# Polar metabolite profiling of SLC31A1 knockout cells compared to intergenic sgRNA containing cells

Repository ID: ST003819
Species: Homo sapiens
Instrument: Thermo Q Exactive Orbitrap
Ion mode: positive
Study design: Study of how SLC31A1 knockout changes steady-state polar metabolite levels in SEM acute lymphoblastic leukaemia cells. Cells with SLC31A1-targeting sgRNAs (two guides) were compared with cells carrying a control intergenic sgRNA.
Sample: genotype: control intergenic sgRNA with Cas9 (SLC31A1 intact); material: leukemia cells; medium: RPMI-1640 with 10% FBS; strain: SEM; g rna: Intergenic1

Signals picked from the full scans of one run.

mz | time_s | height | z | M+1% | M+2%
256.045 | 578 | 1.1e5 | - | - | -
304.023 | 578 | 1.1e5 | - | - | -
160.060 | 578 | 1.1e5 | - | - | -
200.055 | 579 | 9.6e5 | 1 | 11 | -
106.050 | 579 | 9.2e5 | - | - | -
129.139 | 579 | 3.7e5 | - | - | -
259.042 | 579 | 2.5e5 | - | - | -
391.193 | 579 | 1.7e5 | - | - | -
153.066 | 579 | 1.6e5 | - | - | -
254.087 | 579 | 1.5e5 | - | - | -
120.044 | 579 | 1.5e5 | - | - | -
230.066 | 579 | 1.5e5 | - | - | -
267.097 | 579 | 1.4e5 | - | - | -
124.041 | 579 | 1.3e5 | - | - | -
163.071 | 579 | 1.2e5 | - | - | -
307.113 | 580 | 4.5e5 | - | - | -
139.050 | 580 | 2.5e5 | - | - | -
202.071 | 580 | 2.2e5 | - | - | -
274.055 | 580 | 1.9e5 | - | - | -
290.098 | 580 | 1.9e5 | - | - | -
277.103 | 580 | 1.5e5 | - | - | -
237.108 | 580 | 1.5e5 | - | - | -
273.108 | 580 | 1.3e5 | - | - | -
301.053 | 580 | 1.3e5 | - | - | -
175.071 | 580 | 1.2e5 | - | - | -
403.193 | 580 | 1.1e5 | - | - | -
158.081 | 580 | 1.1e5 | - | - | -
291.068 | 580 | 1.1e5 | - | - | -
215.066 | 581 | 5.2e5 | - | - | -
252.107 | 582 | 1.2e6 | - | - | -
298.096 | 582 | 8.9e5 | 1 | 13 | -
136.062 | 582 | 8.3e5 | - | - | -
244.165 | 582 | 2.7e5 | - | - | -
425.044 | 582 | 2.0e5 | - | - | -
150.076 | 582 | 1.6e5 | - | - | -
384.114 | 582 | 1.2e5 | - | - | -
142.086 | 582 | 1.2e5 | - | - | -
212.085 | 583 | 4.1e5 | - | - | -
100.039 | 583 | 1.6e5 | - | - | -
100.112 | 583 | 1.5e5 | - | - | -
212.087 | 585 | 4.5e5 | - | - | -
79.043 | 585 | 3.6e5 | - | - | -
341.028 | 585 | 3.2e5 | - | - | -
238.045 | 585 | 2.7e5 | - | - | -
95.060 | 586 | 8.0e5 | - | - | -
247.140 | 586 | 3.6e5 | - | - | -
110.057 | 587 | 9.9e5 | - | - | -
136.064 | 587 | 9.4e5 | - | - | -
112.087 | 587 | 3.2e5 | - | - | -
537.041 | 587 | 2.3e5 | - | - | -
148.054 | 588 | 1.1e6 | - | - | -
140.011 | 588 | 6.9e5 | - | - | -
473.138 | 588 | 3.7e5 | - | - | -
130.089 | 588 | 2.5e5 | - | - | -
538.135 | 588 | 2.4e5 | - | - | -
378.123 | 589 | 8.7e5 | - | - | -
353.095 | 589 | 7.2e5 | - | - | -
339.107 | 589 | 6.9e5 | - | - | -
80.973 | 589 | 6.4e5 | - | - | -
130.045 | 589 | 5.6e5 | - | - | -
73.065 | 589 | 3.9e5 | - | - | -
353.107 | 589 | 3.2e5 | - | - | -
135.101 | 589 | 3.0e5 | - | - | -
71.072 | 589 | 2.3e5 | - | - | -
89.055 | 589 | 1.8e5 | - | - | -
71.073 | 590 | 1.1e6 | - | - | -
187.126 | 590 | 4.0e5 | - | - | -
109.101 | 590 | 2.4e5 | - | - | -
166.026 | 591 | 8.9e5 | - | - | -
131.034 | 591 | 8.5e5 | - | - | -
166.062 | 591 | 7.0e5 | - | - | -
286.590 | 591 | 6.7e5 | - | - | -
366.023 | 591 | 5.9e5 | - | - | -
317.082 | 591 | 4.2e5 | - | - | -
144.048 | 591 | 3.2e5 | - | - | -
148.065 | 593 | 8.7e5 | - | - | -
156.042 | 593 | 7.2e5 | - | - | -
80.973 | 593 | 6.7e5 | - | - | -
85.028 | 593 | 3.5e5 | - | - | -
202.180 | 594 | 4.8e5 | - | - | -
399.073 | 594 | 3.0e5 | - | - | -
126.003 | 594 | 2.6e5 | - | - | -
176.055 | 595 | 6.0e5 | - | - | -
202.977 | 595 | 5.5e5 | - | - | -
184.121 | 595 | 4.0e5 | - | - | -
262.065 | 595 | 3.8e5 | - | - | -
118.050 | 595 | 2.0e5 | - | - | -
284.032 | 596 | 9.9e5 | - | - | -
184.101 | 596 | 8.6e5 | - | - | -
122.071 | 596 | 5.5e5 | - | - | -
158.045 | 596 | 2.9e5 | - | - | -
132.077 | 596 | 1.8e5 | - | - | -
265.079 | 597 | 3.3e5 | - | - | -
405.198 | 597 | 2.5e5 | - | - | -
220.081 | 598 | 1.2e6 | - | - | -
710.114 | 598 | 4.1e5 | - | - | -
244.165 | 598 | 3.2e5 | - | - | -
120.102 | 598 | 1.9e5 | - | - | -
355.067 | 599 | 3.7e5 | - | - | -
101.071 | 599 | 2.4e5 | - | - | -
